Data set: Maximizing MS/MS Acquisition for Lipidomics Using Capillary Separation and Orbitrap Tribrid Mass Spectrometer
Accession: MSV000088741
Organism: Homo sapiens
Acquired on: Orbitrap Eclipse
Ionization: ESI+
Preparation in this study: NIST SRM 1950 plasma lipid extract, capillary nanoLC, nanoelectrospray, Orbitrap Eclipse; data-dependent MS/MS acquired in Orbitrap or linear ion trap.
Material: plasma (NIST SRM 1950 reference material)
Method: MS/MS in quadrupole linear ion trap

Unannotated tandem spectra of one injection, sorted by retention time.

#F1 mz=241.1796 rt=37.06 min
57.0120 100
223.0540 92
54.9351 75
70.9721 65
97.0390 60
109.0960 58
95.0750 54
157.1121 53
68.9330 51
105.0551 36
93.0780 35
199.1620 32
85.0570 29
213.1330 28
111.0751 27
121.0230 24
167.0550 24
195.0710 23
114.0350 22
91.1170 21
106.9750 19
81.0381 18
184.0031 18
66.9550 17
135.1071 17
99.0851 17
123.0541 16
171.1660 12

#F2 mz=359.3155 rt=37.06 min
99.0090 100
100.0680 40
341.2260 18
56.9240 14
269.9880 14
85.0490 10
81.0301 10
70.9740 9
95.1190 8
73.0740 7
90.9311 7
177.0340 7
54.8911 6
109.0870 6
69.0361 5
83.0600 4
226.0840 4
268.9850 4
123.1060 4
285.1211 3
148.9200 3
225.1760 3
55.9200 2
120.9410 2
258.9971 2
173.0941 2
288.9821 2
117.0850 2

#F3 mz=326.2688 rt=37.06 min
58.9010 100
242.0910 87
57.0060 60
121.0330 48
71.0021 47
183.0960 41
85.0640 36
88.0360 28
117.0780 22
89.0260 21
249.1361 20
284.0360 19
165.0201 18
95.0630 16
110.9660 16
83.9980 16
309.2111 13
146.9851 11
109.0600 11
227.1310 11
266.1620 10
105.0181 10
202.0411 9
308.2690 9
235.0620 8
221.8831 8
298.0890 7
115.0001 7

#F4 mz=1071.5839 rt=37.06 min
286.2930 100
314.2840 96
491.0710 61
441.0331 51
509.0680 48
758.3170 23
786.2910 18
473.1490 11
490.6740 9
452.7920 6
697.5720 6
509.6861 5
426.8241 5
281.0010 5
225.0391 4
478.4730 3
737.7891 3
772.2361 3
802.3430 3
1013.7560 3
310.2700 2
86.0760 2
817.6390 2
761.7501 2
196.2150 2
692.7300 2
440.4680 2
287.2321 2

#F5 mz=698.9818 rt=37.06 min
239.1210 100
221.0280 78
225.0141 54
299.1090 51
295.1080 44
239.9751 41
370.0661 38
295.9320 35
167.1220 34
149.0530 32
300.0221 31
368.9760 30
634.9561 29
222.1500 27
532.9800 27
556.9140 24
225.8840 19
73.0480 17
635.3080 13
296.2740 13
514.8820 12
354.9771 12
472.6651 11
530.1561 10
430.7361 10
430.2511 10
299.7030 10
150.0490 10

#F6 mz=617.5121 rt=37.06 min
385.8470 100
512.0090 88
469.6610 72
427.7361 68
553.9150 43
400.6800 41
357.6631 36
442.6760 32
385.0500 24
385.3760 23
356.8480 21
71.0991 20
399.7330 20
484.8030 19
526.9950 18
443.4991 18
372.7690 18
535.7581 16
251.2771 16
426.7131 14
373.8430 14
470.1820 14
428.1121 12
469.0090 12
279.2021 12
508.9490 11
123.1160 11
339.3411 10

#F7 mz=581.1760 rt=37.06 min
381.8900 100
423.8210 87
465.9720 57
412.1511 48
197.0401 35
507.9230 30
411.0410 23
550.0210 21
526.5411 18
352.8501 15
337.3011 14
529.3240 14
198.0090 14
311.2140 13
480.8460 13
476.8900 12
481.2801 10
539.5900 9
547.6221 9
287.2980 8
368.8560 8
86.0420 8
95.0570 8
464.6561 8
564.3310 7
71.0100 7
369.9261 7
257.7501 7

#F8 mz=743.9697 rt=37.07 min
184.1100 100
621.7980 31
512.7631 27
539.9830 23
497.7541 23
470.7341 20
455.9290 15
620.8610 11
506.5261 10
413.8960 10
427.8750 8
603.6470 7
455.1711 7
622.2060 7
413.2531 7
385.0700 6
513.1630 6
580.0360 6
511.6600 6
485.8411 5
484.5890 5
385.6660 5
660.8541 5
533.8680 5
401.7040 5
540.5651 5
579.5991 4
442.4700 4

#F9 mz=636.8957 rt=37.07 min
555.9470 100
514.0030 81
401.8630 69
264.3271 58
413.7401 45
471.8290 43
470.8401 36
528.9150 35
486.7400 34
337.3221 32
622.0801 32
487.1430 32
387.8770 31
539.8271 31
385.8220 30
485.9580 30
602.5701 30
443.8970 27
582.2760 27
265.2380 26
511.9051 26
485.5771 25
428.7450 25
455.8720 23
513.1030 23
486.3110 21
340.0781 20
457.6671 20

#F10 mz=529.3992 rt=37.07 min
183.9360 100
104.0530 59
185.0520 30
369.2650 29
109.1250 6
512.2360 6
126.9260 5
58.9260 4
341.9711 4
453.0510 4
95.1170 3
244.0680 3
513.3910 3
103.1411 3
302.3340 3
56.9480 3
305.0610 3
224.9251 3
233.2560 2
254.0070 2
100.1120 2
430.2400 2
500.3651 2
283.2931 2
293.9830 2
304.2740 2
427.3120 2
175.0020 2

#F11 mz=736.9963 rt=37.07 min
659.0341 100
510.8521 94
619.8931 71
468.7440 70
620.2550 58
585.0190 50
384.7581 46
542.7520 44
528.7720 40
516.9060 36
677.1600 36
511.3310 35
399.0600 32
399.7870 32
353.0730 30
482.7440 28
525.9481 28
553.0320 28
470.8730 28
483.9340 26
527.7850 25
552.6830 25
514.9320 23
455.7951 22
382.9850 22
584.7180 22
383.4530 22
441.8611 21

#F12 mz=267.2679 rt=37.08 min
57.0270 100
123.1040 29
82.9970 27
95.0911 25
69.0391 24
121.1410 24
98.9641 18
97.1050 17
137.0660 13
230.9891 13
70.9650 12
80.9901 12
165.0100 11
249.1970 11
132.9820 11
148.9670 11
168.9300 10
207.1330 10
55.0230 10
111.1100 10
119.0061 10
84.9360 9
135.0080 9
179.0171 9
151.0590 9
163.0270 9
193.1460 9
225.1171 9

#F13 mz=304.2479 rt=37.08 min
111.1401 100
69.0410 45
304.2440 13
113.0360 11
81.0461 8
99.0851 7
54.9470 6
286.1890 5
215.7951 5
215.1020 4
109.0701 4
159.9220 4
83.1190 3
142.9931 3
56.8980 3
244.0181 3
276.0451 3
190.0450 3
199.2030 3
153.0930 3
287.1630 2
258.0320 2
57.9440 2
88.1220 2
70.9050 2
82.0240 2
135.1351 2
150.0311 2

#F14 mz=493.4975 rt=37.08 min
95.0760 100
97.0241 78
149.0810 64
57.0000 57
71.0721 56
475.3751 52
81.0370 50
135.1760 46
82.9531 45
85.0131 41
69.0541 36
111.1460 34
121.0280 31
137.1230 30
191.1160 29
183.0710 27
67.0091 25
205.1901 21
123.1140 20
139.0941 20
103.1270 19
381.9210 19
407.0130 16
165.0181 15
163.1241 15
199.1231 15
157.1441 14
409.7390 14

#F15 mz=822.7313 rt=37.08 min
184.0791 100
639.6800 16
86.0540 8
542.5421 8
763.6221 4
186.0330 3
102.0530 3
185.0650 3
74.0750 2
510.4870 2
638.4540 2
566.3680 2
751.5991 2
332.1011 2
95.0421 2
653.2900 2
705.4570 2
549.4670 1
735.4230 1
412.7630 1
617.8151 1
135.0130 1
693.0030 1
242.1380 1
558.2750 1
681.3150 1
550.5511 1
609.7460 1

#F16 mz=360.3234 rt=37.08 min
343.2291 100
129.0870 95
184.9760 60
301.2900 58
123.1231 53
56.9741 50
319.1120 49
71.1000 43
269.0981 42
109.0080 32
73.9940 30
105.0370 29
161.0631 28
177.1131 27
149.0831 26
162.8451 25
94.9341 25
179.1140 25
96.8960 23
325.3480 23
215.0351 23
273.1590 23
84.9810 21
99.0750 20
305.1330 20
242.8700 20
167.0490 19
276.0360 19

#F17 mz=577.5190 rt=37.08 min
81.0321 100
69.0480 81
109.0740 79
96.9880 70
83.0601 66
265.2990 61
71.0480 49
85.0640 47
111.1260 41
66.9541 32
239.1980 29
134.9670 21
376.7270 19
164.9930 18
121.0360 17
559.8190 13
221.1661 12
153.0120 12
148.9660 12
477.0840 11
167.1170 11
102.1250 10
263.1820 10
202.2571 10
82.0160 9
166.1990 9
542.1940 9
341.2030 9

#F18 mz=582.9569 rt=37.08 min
424.8311 100
382.7430 84
466.8720 61
509.0360 43
550.8980 19
354.9910 15
398.0340 9
481.8741 9
369.8750 7
440.0000 7
523.9991 6
381.9430 5
439.6920 5
424.0810 5
396.7890 5
413.0000 4
382.2800 3
551.3120 3
466.2550 3
370.4580 3
540.9291 3
565.1150 3
284.9420 3
370.8680 3
399.2610 3
215.7950 3
438.8860 2
410.7560 2

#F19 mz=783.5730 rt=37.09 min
184.0591 100
185.0370 16
86.0511 5
600.5051 5
724.5970 3
146.9870 2
264.2750 2
578.5510 1
125.0471 1
104.1220 1

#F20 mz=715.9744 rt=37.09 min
426.8420 100
384.6761 100
468.8660 91
510.9880 87
578.8770 65
606.0950 54
514.7581 45
356.7661 42
441.7950 42
542.9510 42
483.9081 34
592.0150 31
399.7420 27
400.7110 21
564.9020 18
515.8790 17
521.7730 15
425.7280 14
564.0400 12
467.8790 11
526.9060 10
495.9510 9
398.7591 9
549.8521 8
515.1910 8
384.0811 8
537.0540 8
493.6800 7

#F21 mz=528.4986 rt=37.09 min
102.0370 100
184.1050 16
85.0891 9
104.0771 5
510.4200 4
88.9871 4
328.3080 3
133.0211 3
71.0090 3
402.8920 3
111.0410 3
358.4360 3
283.2150 3
457.3260 2
100.0670 2
59.0571 2
129.0131 2
74.1090 2
475.4510 2
161.2060 2
136.9300 2
483.2610 1
386.9800 1
371.1370 1
122.9680 1
164.9230 1
257.2841 1
327.9370 1

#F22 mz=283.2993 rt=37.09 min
142.0600 100
88.0751 38
55.0271 11

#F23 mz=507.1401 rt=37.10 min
123.0411 100
381.9190 82
353.9220 45
423.8820 43
123.9610 27
490.3140 26
367.7590 25
104.1001 21
448.1350 17
455.6880 16
434.1220 15
465.8040 14
243.8970 14
380.7220 13
479.6700 13
102.0580 13
422.2551 13
473.0020 12
399.8501 12
395.8501 11
306.0160 11
375.0331 10
291.0141 10
378.4131 9
114.1221 9
412.1690 9
147.1641 9
462.4110 9

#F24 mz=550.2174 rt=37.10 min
384.7610 100
426.7981 53
468.9440 34
356.6770 23
510.9120 15
240.2090 8
221.0701 7
241.0810 7
239.0400 7
223.0560 6
357.1630 6
497.2550 6
296.1980 4
224.0560 4
355.8220 4
221.9800 3
370.9430 3
298.1541 3
441.3150 3
226.0290 3
241.7791 3
149.0011 3
299.9670 3
383.8680 3
73.1030 3
225.1920 3
226.9660 2
301.9290 2

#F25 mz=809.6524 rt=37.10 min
184.0630 100
626.6150 26
185.0461 16
750.6091 14
86.0260 8
146.9510 7
604.6130 5
625.5330 2
124.9331 1

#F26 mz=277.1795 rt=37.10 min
222.0940 100
180.2031 98
260.9711 93
160.0470 80
220.8840 79
235.9440 73
249.9901 71
60.0341 71
236.2460 67
161.0590 63
57.9170 59
234.9771 51
194.0561 49
163.0051 46
218.1591 45
148.1041 45
260.2490 39
203.1401 38
101.0481 36
165.9291 36
156.9601 35
119.9450 34
91.0350 33
104.8600 29
58.9310 28
174.9850 26
179.8800 26
178.9530 26

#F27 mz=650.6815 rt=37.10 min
282.3130 100
264.2610 93
632.7141 83
368.4261 27
550.9760 27
300.2720 12
466.9050 11
382.7610 10
508.9950 10
252.2861 9
583.0220 9
424.9351 6
481.7600 5
184.0111 5
523.8940 5
614.5861 5
266.3271 4
97.0380 4
398.7690 3
398.1330 3
524.2971 2
84.9780 2
602.7921 2
95.0701 2
397.7970 2
633.5560 2
383.3810 2
283.1300 2

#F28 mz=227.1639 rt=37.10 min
55.0410 100
83.0650 46
72.9311 14
100.0820 5
209.0670 4
69.0390 4
109.0920 3
56.9860 3
81.0720 2
121.0160 2
95.0820 2
97.1080 2
123.0340 2
70.9860 2
143.0410 2
111.0340 1
171.1531 1
210.9821 1
125.1101 1
107.0961 1
93.1030 1
149.0720 1
185.0270 1
153.0770 1

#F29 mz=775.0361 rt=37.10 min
315.3210 100
314.2931 64
467.8281 31
513.8140 25
541.8400 24
383.7120 24
425.8391 21
509.7650 20
577.9000 20
184.1001 19
510.0970 18
715.0450 14
605.0450 13
355.7950 13
525.8610 11
398.8820 10
482.7231 9
494.8271 9
551.8510 8
440.9450 7
563.8710 5
424.7151 5
441.8611 5
439.8791 5
536.7730 4
399.7870 4
592.4880 4
552.2220 4

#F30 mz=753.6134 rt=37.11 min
184.0831 100
185.0621 26
186.0760 12
570.6290 6
86.0450 3
125.0301 1

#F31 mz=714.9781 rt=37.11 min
425.7300 100
467.8600 73
383.6941 70
509.9660 59
577.9940 52
605.0440 38
440.6980 29
541.8480 29
355.9740 28
482.8441 25
513.8130 24
590.8990 20
563.8680 19
424.9110 13
439.9280 13
382.6900 12
398.9861 11
510.4370 11
514.2290 10
120.9680 10
514.8470 10
520.8710 9
370.8210 9
535.8420 9
399.6830 9
441.2720 8
536.8091 8
512.6061 7

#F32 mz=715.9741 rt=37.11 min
511.9701 100
469.8080 79
427.8340 62
579.8580 62
606.9840 57
385.8030 56
515.8411 42
426.7881 40
384.6850 40
592.9490 36
543.8170 36
442.8190 35
399.7521 33
537.8180 28
564.9240 25
468.7730 24
441.8420 22
400.8640 20
357.7470 20
356.7760 20
485.0830 20
523.8290 19
565.8870 16
484.7430 15
523.0620 15
511.0230 14
510.0550 14
550.7521 13

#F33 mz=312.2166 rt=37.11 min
56.9461 100
222.0461 72
240.0650 72
249.1641 64
239.0920 41
221.1021 40
224.9810 34
225.9560 27
123.1460 26
165.0580 22
193.1061 20
73.0260 20
147.1470 19
267.0770 18
175.0050 17
149.1550 17
107.1170 14
151.1500 13
203.0740 13
207.0230 11
277.0820 11
179.0210 11
109.1131 11
97.0601 11
231.0490 10
197.1821 10
120.9621 10
88.0980 10

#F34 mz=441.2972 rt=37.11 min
99.0350 100
441.2921 84
352.0400 37
381.2950 18
158.9610 15
109.0010 9
95.0320 7
181.0841 6
315.1390 6
423.4100 6
199.1070 4
115.0491 4
341.3381 4
385.3740 3
111.0250 3
83.0750 3
81.0521 3
135.0621 3
57.0330 3
384.1901 3
69.0520 3
123.0921 2
424.1481 2
132.9331 2
143.0020 2
327.1260 2
177.9361 2
149.0091 2

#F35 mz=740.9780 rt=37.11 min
184.0780 100
493.9460 46
185.0890 38
535.7600 33
508.8860 21
618.1161 20
740.9771 19
451.7850 16
298.8720 15
299.1720 14
467.2180 14
617.6851 12
722.6980 11
511.7670 11
691.6710 10
549.4380 10
440.6660 9
409.7670 9
536.1290 9
381.7910 9
555.2080 9
102.1391 8
699.0541 8
641.1340 8
460.1610 7
126.1521 7
578.5600 7
73.9180 6

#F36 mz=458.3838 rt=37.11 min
127.1520 100
308.3530 65
203.1561 43
181.0150 41
88.0760 26
185.0900 23
199.0811 22
109.0520 20
74.0421 12
153.0410 9
321.2350 6
426.1521 6
189.1060 6
403.0940 6
307.9380 6
80.9961 5
247.2861 5
219.0120 5
339.2710 5
56.9600 5
89.0950 5
256.0160 5
118.9061 5
92.9350 5
163.0190 4
141.0430 4
201.9791 4
260.0221 4

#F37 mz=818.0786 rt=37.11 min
184.1640 100
185.0890 23
553.0680 13
499.8521 12
468.9271 11
585.0421 8
185.9790 7
426.6861 6
299.1150 6
574.5220 6
133.0390 6
298.6960 6
525.9450 6
627.6030 6
511.1920 6
399.7050 6
461.3840 5
441.5180 5
548.9521 5
697.7350 5
526.7540 5
484.4481 5
159.0640 4
621.7630 4
790.3730 4
585.9941 4
356.7840 4
167.0060 4

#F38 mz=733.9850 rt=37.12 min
184.0360 100
510.9050 27
716.0320 17
564.1440 15
372.1441 13
565.2830 13
543.0721 12
514.9901 11
412.6721 11
441.8590 11
468.9241 11
606.0010 10
526.9341 9
477.1210 8
457.7410 8
384.9101 8
400.8960 8
699.0650 8
423.9021 8
397.8910 7
185.1230 7
86.0690 7
361.6880 7
511.6511 7
355.7650 7
356.8720 7
527.7050 7
465.7460 6

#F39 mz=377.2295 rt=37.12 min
336.1371 100
102.1400 61
134.9300 31
95.0811 27
104.9611 20
129.0160 19
193.9331 18
185.1030 18
335.0370 16
70.9570 14
290.1490 12
179.0371 11
223.0900 11
317.9920 11
274.2321 10
246.3070 10
360.2000 10
300.0710 9
243.8580 9
89.0710 9
202.2461 9
85.1100 9
87.0380 9
150.9580 9
73.9291 9
322.0451 8
363.0950 8
336.9790 8

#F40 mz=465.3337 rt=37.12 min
362.0700 100
432.0460 56
56.9660 44
81.0030 43
97.0320 35
447.5280 30
149.0150 29
68.9331 24
344.0160 23
360.9750 23
85.0751 22
71.0750 20
123.0401 19
359.9391 19
448.1070 19
170.9820 17
111.1011 17
167.1151 17
121.1330 16
83.0690 16
74.0211 14
383.4041 14
283.2880 13
66.8820 12
223.0060 12
412.8390 11
326.0310 11
312.6780 11

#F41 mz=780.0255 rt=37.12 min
183.9770 100
597.4551 84
514.8900 65
719.8140 58
518.7590 57
546.9640 53
721.3820 45
264.2890 41
575.4761 33
430.6740 32
472.8941 29
86.0910 28
642.7470 26
484.8000 25
146.9390 25
477.2270 24
292.3611 21
513.5760 21
556.9540 20
582.9310 20
596.0270 19
429.7190 19
743.6000 19
487.0250 19
568.6420 18
512.8361 17
470.3150 17
389.0291 17

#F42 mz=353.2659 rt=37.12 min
99.0960 100
57.0020 66
111.0450 39
97.1120 39
100.0660 33
95.0550 32
335.2141 31
85.1210 30
107.0890 26
69.0491 25
223.0610 24
71.0200 23
269.0141 21
177.0130 21
54.9770 21
109.0631 20
81.0041 18
336.1521 17
100.9890 17
230.0300 15
149.0731 15
317.1221 15
232.8840 14
143.0120 14
123.0980 13
58.9040 13
135.0231 12
196.1820 12

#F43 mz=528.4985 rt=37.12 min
184.0130 100
102.1191 16
511.2360 12
511.5571 9
86.0740 4
346.3190 3
403.7230 2
103.8510 2
411.1371 2
445.6571 2
428.6690 1
84.9710 1
485.3670 1

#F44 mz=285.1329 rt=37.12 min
268.9980 100
57.0010 69
144.1041 49
98.9741 48
143.1210 46
88.0451 42
142.1620 41
84.9770 31
271.1020 29
54.9030 28
95.0420 28
68.9710 27
243.0960 23
80.9870 22
109.1311 22
123.0380 22
225.0120 20
160.9111 20
111.0490 19
229.1571 17
62.9810 17
124.8911 17
71.0230 16
84.0451 16
222.9910 16
267.0650 15
145.1371 14
160.0120 13

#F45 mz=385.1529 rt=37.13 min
227.0270 100
225.0860 67
223.0051 43
240.9680 41
91.1000 33
148.9800 32
358.9101 31
221.1160 31
167.0840 29
299.0070 27
73.0380 24
301.2300 23
226.0120 19
240.0811 19
239.0450 19
300.8760 15
297.9640 15
74.9520 14
369.3940 14
297.0130 13
221.9740 11
150.9241 11
169.1120 11
299.8900 11
171.8090 10
74.0030 10
99.0230 10
229.1930 9

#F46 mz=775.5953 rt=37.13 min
592.5740 100
314.3911 63
775.5891 62
716.4730 60
184.0470 60
146.9590 53
570.8050 24
86.0730 20
510.8961 18
570.4171 15
468.8140 12
184.9821 11
552.4230 11
426.9010 9
514.9031 9
578.8810 9
542.9920 8
606.0250 8
651.5480 8
715.8810 8
552.9341 6
356.6500 5
591.8611 5
399.7170 4
483.7070 4
474.3951 4
441.8270 4
551.5910 4

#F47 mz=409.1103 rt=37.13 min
229.0720 100
271.0700 56
391.2940 37
367.2401 24
101.0870 17
97.0560 15
95.0450 15
71.0471 15
81.0880 13
356.6520 12
352.7281 12
382.8311 11
338.1240 11
110.8900 10
354.6570 10
246.9931 9
355.1371 8
250.0191 8
149.0280 8
277.0441 7
258.8100 7
109.1420 7
279.1930 7
68.9700 7
214.9980 6
129.0191 6
82.9931 6
133.1140 6

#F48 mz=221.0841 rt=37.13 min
149.0181 100
91.0401 25
72.9460 23
93.0610 15
208.9950 12
75.0310 10
56.9440 6
121.0500 6
177.0680 6
163.0220 6
135.1630 5
95.0601 5
111.0460 4
91.9380 4
107.1370 4
89.1131 4
68.9890 4
139.0690 4
105.0080 4
122.9390 4
109.1151 3
54.9160 3
74.0390 3
167.1040 3
195.1631 3
205.0600 2
83.0950 2
161.0930 2

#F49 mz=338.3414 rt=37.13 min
56.9691 100
100.1330 67
182.1771 42
83.0130 41
68.9901 39
111.0240 36
227.1770 33
97.0790 33
164.9320 33
149.0660 32
123.1241 28
276.9420 28
55.0581 28
85.0130 27
221.0590 26
71.1000 24
137.0010 21
322.3260 20
172.0761 19
192.9910 17
210.0580 16
238.1261 15
102.1320 15
112.0170 15
249.0540 15
150.9830 14
163.9301 14
209.2490 14

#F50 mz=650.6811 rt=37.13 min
633.7790 100
551.9460 61
282.3130 53
264.2160 53
283.2931 42
510.0251 26
265.2920 23
369.3920 23
467.7230 20
524.9650 19
425.8580 14
383.9070 11
368.4130 11
440.7800 9
301.3030 9
615.6540 8
300.3071 8
355.7180 8
583.8441 7
399.7770 7
556.7350 6
95.0501 5
252.1310 5
399.0681 5
382.6630 5
482.7760 5
183.8840 4
426.4250 4

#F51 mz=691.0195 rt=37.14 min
549.0381 100
506.9810 46
580.9730 39
422.8240 34
401.0401 27
511.8200 26
563.0660 24
553.9141 22
356.8130 19
464.1381 19
522.2411 18
578.9320 17
352.6920 17
437.7230 16
427.8941 16
381.1280 16
629.4510 15
427.4010 15
357.8770 15
630.7200 15
304.0740 14
423.5150 14
413.4760 14
588.9711 14
521.7830 14
479.7991 14
379.0730 13
507.5271 13
